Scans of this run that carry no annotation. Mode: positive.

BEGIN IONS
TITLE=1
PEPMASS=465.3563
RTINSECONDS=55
59.0623 136
151.1124 69
195.0351 93
262.9775 48
275.1984 49
331.2633 68
344.9860 55
349.0836 42
354.1873 154
387.3207 44
401.3289 57
401.3614 45
405.1506 105
411.3245 128
419.3345 122
429.3325 333
447.3287 109
447.3405 71
447.3557 228
448.1700 94
448.2038 591
465.3519 999
END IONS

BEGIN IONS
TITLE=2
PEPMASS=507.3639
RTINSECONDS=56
195.0351 46
283.1795 11
339.2497 144
390.2817 39
395.1047 119
447.1368 28
451.1646 137
490.3564 110
507.3620 999
END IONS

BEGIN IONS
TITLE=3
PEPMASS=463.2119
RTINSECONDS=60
59.0626 312
89.0575 8
195.0333 16
207.0359 17
239.0013 9
289.2184 10
342.0192 22
376.2529 62
381.1018 23
399.3205 12
403.1171 23
403.1522 23
421.1850 24
427.3201 42
428.3191 12
445.3204 23
446.2145 12
446.3427 25
463.2090 999
END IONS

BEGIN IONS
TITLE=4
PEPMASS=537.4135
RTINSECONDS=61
121.0982 86
195.0362 357
224.1675 71
251.1987 103
277.2111 97
279.2380 94
379.2864 76
394.0870 103
400.1768 87
406.3112 109
457.3481 139
465.3589 79
466.3501 98
477.2799 161
484.3795 138
495.2871 72
501.3931 349
502.3864 719
502.4226 131
519.3950 531
520.4160 74
537.4131 999
END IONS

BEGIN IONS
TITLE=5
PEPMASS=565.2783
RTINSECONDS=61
59.0630 54
146.9799 19
195.0367 81
196.0392 20
328.9894 35
371.0323 17
371.0443 16
371.0640 39
371.2050 22
443.3273 24
461.3606 25
503.2972 26
505.2189 45
505.2460 52
505.3146 232
506.2262 73
506.2426 25
509.2198 89
523.3195 53
529.3253 47
548.3510 20
565.2794 999
END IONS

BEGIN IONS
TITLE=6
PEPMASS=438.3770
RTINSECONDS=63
89.0602 121
133.0851 156
149.0213 104
239.1472 999
257.9686 91
367.3109 54
385.3118 223
403.3018 114
403.3230 86
420.3552 29
421.3280 87
421.3459 300
421.3712 117
438.3748 510
END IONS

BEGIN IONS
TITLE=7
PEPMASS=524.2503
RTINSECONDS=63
321.0351 104
331.1202 98
331.1326 344
377.0837 24
377.1008 47
387.2025 65
395.0804 33
395.1022 320
425.3376 69
433.1448 95
449.1459 18
451.1633 999
453.3281 18
489.3550 55
507.2339 103
507.3660 75
END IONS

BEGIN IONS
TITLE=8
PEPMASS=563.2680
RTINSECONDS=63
59.0621 111
358.1799 13
503.0904 23
503.3095 83
521.3154 48
527.2939 24
563.2747 999
END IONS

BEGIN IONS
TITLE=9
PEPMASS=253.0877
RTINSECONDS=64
59.0630 347
88.9372 37
114.9543 19
116.9670 656
134.9793 55
152.9911 27
195.0361 999
END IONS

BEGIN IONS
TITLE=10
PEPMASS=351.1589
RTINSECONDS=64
133.0260 70
193.0647 506
195.0387 28
202.0719 22
231.0811 192
233.0464 15
233.0650 115
259.0678 49
259.0804 97
269.0067 17
277.0857 999
295.0938 52
319.2243 72
END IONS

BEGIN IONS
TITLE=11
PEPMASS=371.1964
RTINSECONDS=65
59.0626 999
71.0876 39
85.0286 11
111.0475 25
116.9670 146
123.1186 52
175.0109 31
175.0172 85
195.0344 312
259.0645 75
268.2637 478
311.1825 21
315.1357 361
329.0089 42
336.2172 21
371.1954 641
END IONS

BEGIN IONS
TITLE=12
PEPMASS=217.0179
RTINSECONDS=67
83.0509 18
98.9754 137
111.0422 34
115.9632 5
119.0820 11
157.0144 18
157.0255 37
158.0107 66
159.0004 12
176.0285 13
200.1998 107
217.0184 999
END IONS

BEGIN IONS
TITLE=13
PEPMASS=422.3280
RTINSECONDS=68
85.0292 82
109.1025 5
123.1231 11
144.1051 27
145.0982 18
175.0178 7
187.1424 47
195.0409 21
303.1960 60
349.0999 74
354.1236 50
369.2762 33
376.2564 29
377.2633 207
404.3136 20
404.3775 10
405.1559 125
405.3231 30
422.3250 999
END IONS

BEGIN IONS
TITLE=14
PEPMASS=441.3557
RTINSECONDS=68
135.1190 98
141.1255 75
147.1137 127
195.0375 29
291.2198 36
298.9474 73
369.3038 302
377.3395 885
380.9633 123
387.3198 493
405.3303 999
423.3436 453
441.3580 973
END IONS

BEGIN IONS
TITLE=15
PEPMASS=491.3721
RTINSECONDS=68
59.0653 36
104.1054 29
145.1067 12
215.1370 25
221.1380 20
341.2521 12
371.2007 22
377.2557 26
379.1557 20
386.9992 13
431.1818 7
431.2067 28
431.2318 35
432.2210 128
435.2149 7
437.3403 36
455.3346 29
455.3564 81
473.3535 193
489.7197 22
489.7899 15
491.3679 999
END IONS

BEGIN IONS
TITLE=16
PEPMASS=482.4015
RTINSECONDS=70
86.0966 39
89.0603 110
95.0855 32
125.0013 42
133.0854 154
177.1113 37
184.0728 767
203.1441 32
223.1643 50
261.2187 35
279.2305 141
283.1747 605
315.2313 48
331.2602 53
387.3277 79
401.3426 243
411.3268 181
419.3537 55
429.3326 470
447.3444 655
465.3636 803
482.3999 999
END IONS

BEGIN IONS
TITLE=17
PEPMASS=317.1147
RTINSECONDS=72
98.9753 26
162.1335 45
196.9214 25
196.9511 62
256.9641 361
274.9666 28
282.2617 30
298.8877 46
300.2583 59
317.1143 999
END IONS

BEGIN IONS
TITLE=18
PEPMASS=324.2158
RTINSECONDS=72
113.0567 150
149.0229 999
160.0351 36
181.1205 76
201.0394 40
205.0825 214
270.9798 47
279.0845 95
279.0964 543
279.1582 861
307.2461 50
END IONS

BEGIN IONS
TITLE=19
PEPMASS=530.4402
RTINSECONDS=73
81.0718 42
111.1199 31
119.0875 39
155.1432 39
165.1316 46
171.1419 34
179.1395 35
183.1328 40
189.1635 41
197.1510 40
211.1720 49
235.2468 34
245.2297 81
263.2361 178
281.2466 999
299.2564 352
317.2646 394
477.3782 45
495.3998 135
513.3994 46
513.4152 33
530.4336 271
END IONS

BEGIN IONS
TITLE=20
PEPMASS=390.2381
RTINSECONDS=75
57.0711 60
116.9671 55
116.9845 11
117.9719 38
152.9888 10
195.0356 136
196.0385 83
196.0538 11
222.1217 43
306.1801 289
349.0682 10
355.2785 20
372.0399 46
373.3069 38
390.2356 999
END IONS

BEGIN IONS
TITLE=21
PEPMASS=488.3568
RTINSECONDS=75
89.0598 28
121.0639 55
133.0843 34
165.0898 69
167.1399 18
177.1121 15
221.1348 37
233.1847 67
271.1487 15
277.2170 145
321.2433 34
358.0630 18
359.2045 324
417.3579 56
417.3749 43
435.3134 26
435.3829 46
453.3940 53
471.3322 591
471.3907 51
486.7889 21
488.3530 999
END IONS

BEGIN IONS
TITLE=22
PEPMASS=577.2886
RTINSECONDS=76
59.0625 158
104.1075 9
165.0969 26
177.1068 15
195.0359 26
279.1628 15
337.2475 16
355.2165 16
383.1715 23
472.9868 21
497.4160 39
517.2701 13
517.2894 13
519.3104 33
559.3727 32
560.3830 48
577.2909 999
END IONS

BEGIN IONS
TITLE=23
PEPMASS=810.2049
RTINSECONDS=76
557.1620 37
616.1730 999
810.2001 837
END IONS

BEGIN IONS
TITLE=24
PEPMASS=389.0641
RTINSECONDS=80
114.9521 12
116.9679 286
134.9790 43
152.9932 12
195.0360 999
207.0302 22
371.0532 214
389.0660 68
END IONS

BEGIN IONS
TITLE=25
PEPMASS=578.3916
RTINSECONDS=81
104.1076 17
184.0727 138
451.1612 13
502.3280 57
520.3381 999
561.2729 11
578.3883 105
END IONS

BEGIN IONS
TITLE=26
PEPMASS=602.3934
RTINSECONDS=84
104.1073 53
184.0741 115
266.0645 10
486.2774 19
526.3270 66
542.3056 17
544.3365 999
550.3137 11
602.3866 104
END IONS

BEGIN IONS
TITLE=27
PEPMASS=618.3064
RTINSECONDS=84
86.0975 6
104.1081 42
162.9440 10
236.9851 10
282.0371 9
319.1960 72
337.2034 5
375.2159 6
424.3415 43
439.1927 18
443.1906 21
455.1854 43
473.2035 8
499.2162 28
502.2588 88
558.2834 173
559.1671 21
618.3054 999
END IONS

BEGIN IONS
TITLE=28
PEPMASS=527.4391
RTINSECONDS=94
59.0619 303
89.0611 5
133.0859 5
240.1000 5
327.2011 14
327.2195 5
328.2039 22
386.2782 9
467.2009 8
468.2787 5
492.3718 7
497.7771 5
510.3883 6
510.4116 11
525.7440 5
527.4394 999
END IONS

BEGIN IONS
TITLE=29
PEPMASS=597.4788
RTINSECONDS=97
59.0628 169
104.1071 36
184.0733 9
219.1690 9
431.1812 10
478.2576 6
496.3218 8
498.3371 11
498.3617 14
518.3227 14
535.2905 83
537.3136 11
537.3476 30
543.4551 7
544.4229 7
561.4809 10
562.4119 10
579.4311 22
579.4667 11
579.5031 22
580.4459 8
597.4792 999
END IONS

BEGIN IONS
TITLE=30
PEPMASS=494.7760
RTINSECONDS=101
184.0737 214
229.0011 74
300.2872 999
423.3277 30
431.3465 15
435.1661 133
441.3256 15
458.3647 63
476.3716 32
476.3962 80
477.3516 144
END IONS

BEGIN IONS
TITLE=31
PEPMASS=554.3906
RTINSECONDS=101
104.1077 30
184.0733 133
478.3263 73
496.3380 999
554.3897 112
END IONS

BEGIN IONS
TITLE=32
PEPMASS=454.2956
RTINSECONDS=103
62.0619 28
71.0883 15
149.0227 36
155.0100 12
198.0491 16
216.0646 15
216.0828 11
281.2321 13
282.2745 90
313.2733 999
393.2354 64
401.3415 60
419.3566 15
436.2764 306
437.3696 26
END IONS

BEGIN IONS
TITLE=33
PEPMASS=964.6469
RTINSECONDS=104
104.1074 11
459.2442 54
459.2790 13
478.3227 34
496.3404 222
518.3196 999
519.3248 31
END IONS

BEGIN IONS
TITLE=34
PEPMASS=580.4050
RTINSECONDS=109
104.1079 27
184.0731 139
504.3435 64
522.3533 999
580.4037 178
END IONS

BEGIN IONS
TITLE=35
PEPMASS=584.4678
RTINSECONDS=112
89.0616 26
133.0859 47
177.1118 41
195.0366 41
251.2002 306
279.2311 103
281.2486 46
297.2449 56
315.2535 55
317.2669 60
371.2276 222
372.0574 45
391.3550 91
405.3663 29
407.3144 77
495.4150 28
513.4301 65
525.2354 32
531.4372 399
549.4484 724
567.4573 501
584.4720 999
END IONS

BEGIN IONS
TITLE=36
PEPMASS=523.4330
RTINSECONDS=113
86.0977 42
104.1080 226
105.1112 58
124.9998 65
184.0736 999
185.0767 279
258.1105 20
340.2923 59
446.2740 26
505.3473 485
521.6821 38
END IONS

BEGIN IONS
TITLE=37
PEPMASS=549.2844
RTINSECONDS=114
59.0626 125
125.0066 6
184.0716 57
185.0733 14
195.0354 28
229.0046 7
319.1914 5
323.2735 7
355.2684 7
408.7615 8
435.1690 22
490.2364 17
491.3600 12
495.4159 5
513.2266 5
513.3810 5
531.3645 8
531.4321 15
532.4279 5
547.5168 9
547.5383 9
549.2843 999
END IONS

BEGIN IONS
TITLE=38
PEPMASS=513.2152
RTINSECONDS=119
148.8895 34
184.0725 47
185.0755 31
186.0830 13
227.1728 12
232.9845 147
250.9948 68
319.1930 79
393.1713 16
453.1902 12
453.2878 17
457.1481 999
460.4190 29
478.3872 50
478.4067 17
496.4059 31
513.2177 843
END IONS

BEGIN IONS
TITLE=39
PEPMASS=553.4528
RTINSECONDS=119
59.0621 202
195.0386 103
518.4245 89
535.3982 23
553.4579 999
END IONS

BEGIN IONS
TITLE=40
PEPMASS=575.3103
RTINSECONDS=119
59.0624 126
81.0729 7
99.0840 8
161.1359 5
195.0386 11
277.2176 25
279.2343 33
305.2582 21
375.3200 20
389.3300 16
397.1777 16
461.3660 67
515.2320 46
517.3873 62
521.4431 9
539.4431 33
539.4717 14
543.3936 23
557.4421 83
557.4684 93
575.3087 999
END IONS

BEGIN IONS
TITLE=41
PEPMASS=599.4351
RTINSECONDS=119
59.0624 352
163.1072 12
217.0125 17
219.1770 34
319.1944 999
337.2054 177
364.1780 11
435.1701 19
470.2227 15
526.2610 16
526.2999 37
539.1734 16
539.3668 16
599.4420 555
END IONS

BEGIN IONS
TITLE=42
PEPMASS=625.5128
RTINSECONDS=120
59.0616 77
184.0785 46
195.0317 19
217.0162 375
237.0827 54
272.2513 38
431.3143 999
465.2939 29
505.3139 20
510.3531 72
540.2275 21
567.4646 22
572.4219 44
576.4615 33
589.4477 11
589.4717 11
590.4612 111
607.4751 45
608.4572 34
615.4513 34
625.5128 602
END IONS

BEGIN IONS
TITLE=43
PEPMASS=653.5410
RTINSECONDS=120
59.0625 98
195.0376 12
217.0181 68
309.1332 20
459.2266 24
459.3443 59
459.3824 6
533.3387 19
549.3209 20
593.3690 41
635.4780 60
653.5452 999
END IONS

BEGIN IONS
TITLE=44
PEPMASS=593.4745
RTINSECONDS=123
195.0400 41
277.2158 53
279.2312 66
280.2358 54
293.2446 30
295.2241 47
389.3448 54
399.2470 28
403.3549 95
417.3337 32
435.3316 32
461.3680 29
462.3589 32
463.3734 35
475.3677 46
533.3505 74
539.4473 51
557.4547 287
558.4546 328
575.4626 602
576.4600 59
593.4705 999
END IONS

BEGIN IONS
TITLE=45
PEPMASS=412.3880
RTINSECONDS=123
59.0633 796
100.1123 60
109.1029 9
149.0200 34
217.0191 90
218.0199 97
232.9812 90
250.9928 13
292.0164 14
293.0084 145
294.0064 14
352.0389 11
352.0548 11
359.0351 21
359.2758 11
377.2979 16
395.2545 34
395.3156 22
412.3866 999
END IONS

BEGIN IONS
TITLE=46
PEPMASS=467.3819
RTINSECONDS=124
59.0626 340
145.1032 20
230.1953 15
279.2347 58
280.2368 113
306.2484 20
320.2698 18
372.3237 16
386.3544 14
390.3425 36
396.3425 14
403.3540 17
404.3597 519
409.3762 90
413.3417 30
414.3422 311
431.3450 13
432.3545 302
449.3556 40
450.3611 163
450.3817 38
467.3844 999
END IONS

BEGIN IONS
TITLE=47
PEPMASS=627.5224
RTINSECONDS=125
59.0633 152
104.1058 12
293.2132 30
420.3579 36
433.3103 62
433.3198 53
447.2786 240
465.2630 13
465.2965 13
507.3108 173
510.3651 156
512.3649 54
538.4290 41
545.3430 69
556.4215 163
567.3158 28
567.3477 42
574.4542 203
592.4581 175
609.4723 58
610.4753 195
627.5262 999
END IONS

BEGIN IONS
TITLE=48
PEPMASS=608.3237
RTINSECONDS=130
104.1079 43
162.9480 14
184.0723 10
277.2156 12
279.2325 42
309.2057 11
401.3416 12
433.2011 19
445.2023 35
463.2051 10
488.3099 13
489.2228 24
492.2760 90
509.4380 11
537.4320 14
545.4509 19
548.2996 105
549.2599 13
555.4370 48
573.4487 126
591.4618 117
608.3219 999
END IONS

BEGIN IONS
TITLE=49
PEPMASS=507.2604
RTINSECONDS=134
147.0202 77
148.0225 19
175.0151 17
195.0370 11
223.0535 16
224.0542 10
241.0654 16
242.0623 11
272.2104 15
279.1115 11
280.1200 24
321.0287 207
322.0318 192
335.1711 15
336.1813 40
377.0906 378
378.0942 728
433.1525 143
434.1567 655
488.6510 12
489.2142 26
490.2184 999
END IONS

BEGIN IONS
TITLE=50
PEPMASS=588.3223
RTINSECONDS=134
83.0879 10
100.1129 128
195.0377 11
244.9967 6
281.2469 18
283.2580 5
299.2583 17
301.2746 6
317.2653 7
321.0283 7
377.0902 46
433.1531 271
489.2197 9
535.4060 6
535.4583 16
553.4415 6
553.4681 11
570.4434 15
571.4921 29
586.4236 9
586.4818 12
588.3160 999
END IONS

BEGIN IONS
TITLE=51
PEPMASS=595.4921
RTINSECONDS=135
277.2177 50
279.2352 94
316.2024 70
375.3635 63
391.3533 139
401.1917 406
405.3791 161
429.3785 66
435.3481 134
449.3624 78
463.3716 48
475.3091 72
477.3893 51
524.4621 45
535.1863 110
535.3711 87
541.4594 60
542.4699 97
559.4672 608
560.4715 300
577.4777 999
595.4872 871
END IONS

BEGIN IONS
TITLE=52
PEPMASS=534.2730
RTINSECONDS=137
147.0211 12
244.9965 52
279.1177 18
321.0287 58
377.0924 205
397.0362 12
433.1517 999
474.2611 10
475.2424 13
475.2651 30
478.2059 14
489.2150 69
517.3829 19
534.2711 516
END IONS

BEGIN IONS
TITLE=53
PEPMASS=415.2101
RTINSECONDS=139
98.9745 13
295.1947 999
296.1971 44
303.0789 14
313.2050 241
355.2188 268
373.2254 34
415.2132 256
END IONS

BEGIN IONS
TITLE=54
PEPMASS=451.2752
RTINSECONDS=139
59.0621 909
195.0366 211
295.2000 389
355.2372 284
391.3598 149
397.3322 376
415.3324 231
415.3597 999
433.3589 393
434.1560 747
END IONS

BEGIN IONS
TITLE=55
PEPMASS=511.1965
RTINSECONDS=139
59.0633 9
86.0945 10
104.1071 49
104.1162 8
105.1110 19
124.9991 34
166.0606 19
184.0736 284
185.0784 46
185.0898 12
232.9940 23
295.2044 17
328.2953 18
390.9766 19
455.1328 255
473.1457 11
493.3403 130
493.3740 11
511.1992 999
END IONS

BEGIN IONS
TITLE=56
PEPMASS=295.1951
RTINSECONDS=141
56.9688 14
71.9565 15
81.0694 7
110.9731 15
116.9674 66
147.0496 7
151.0773 10
177.0242 10
193.1265 8
195.0379 129
237.0809 155
239.1234 12
249.2123 6
277.2127 16
295.1938 999
END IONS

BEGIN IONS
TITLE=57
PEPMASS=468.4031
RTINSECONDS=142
89.0584 49
123.1143 40
133.0829 69
135.1199 28
175.1467 85
273.2603 53
281.2312 54
283.1797 299
285.2608 41
291.2314 55
303.2614 42
307.2004 28
307.2597 28
389.3377 32
391.3575 206
397.3289 32
405.3715 330
405.3875 111
415.3576 815
433.3738 999
451.3717 524
468.3967 630
END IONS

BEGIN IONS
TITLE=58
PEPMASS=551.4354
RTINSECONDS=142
59.0627 74
125.0633 14
195.0352 78
234.9764 28
279.2183 21
295.1924 999
295.2256 21
313.2039 329
313.3132 44
491.2190 144
491.2950 14
491.3420 41
533.4534 143
551.4321 853
END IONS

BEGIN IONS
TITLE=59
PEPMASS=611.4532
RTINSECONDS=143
278.2226 75
279.2311 191
280.2362 205
295.1930 680
298.2397 59
313.2039 149
313.2399 49
316.2595 57
355.2233 46
403.3629 102
404.3589 173
448.3536 76
491.2231 51
540.4457 50
551.4311 566
558.4598 493
569.4418 63
575.4644 45
576.4667 921
593.4775 100
594.4794 999
611.4579 119
END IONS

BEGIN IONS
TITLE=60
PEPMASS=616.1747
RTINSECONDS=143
263.2471 6
337.2350 30
338.2296 18
498.1604 14
557.1379 8
557.1639 139
562.4950 9
563.4745 7
580.5165 12
581.5045 30
616.1751 999
END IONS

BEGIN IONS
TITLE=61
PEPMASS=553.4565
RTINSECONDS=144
59.0615 368
195.0333 22
415.3023 94
473.3377 134
536.4022 107
553.4580 999
END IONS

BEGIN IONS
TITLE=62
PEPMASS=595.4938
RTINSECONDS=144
185.1171 48
279.2301 75
289.2452 35
375.3694 35
391.3548 161
401.1920 141
403.3555 46
405.3695 113
417.3347 44
429.3674 50
435.3462 247
447.3396 50
453.1786 35
463.3663 56
477.3943 36
535.1838 35
541.4543 104
559.4696 527
560.4738 210
577.4774 999
578.4803 50
595.4869 580
END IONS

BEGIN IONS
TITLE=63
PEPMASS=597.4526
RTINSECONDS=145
155.1070 18
263.2328 12
279.2250 24
393.3658 14
401.3355 22
403.1971 17
403.2890 11
403.3578 11
407.3892 23
415.3595 12
421.3676 20
431.3788 15
433.3602 31
449.3669 29
525.4509 26
543.4722 33
544.4948 45
561.4489 13
561.4825 262
562.4922 87
579.4958 422
597.4476 999
END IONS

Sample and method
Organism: Homo sapiens
Material: fasted plasma
Clinical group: bipolar disorder (type I)
Method: positive mode QTOF
Study: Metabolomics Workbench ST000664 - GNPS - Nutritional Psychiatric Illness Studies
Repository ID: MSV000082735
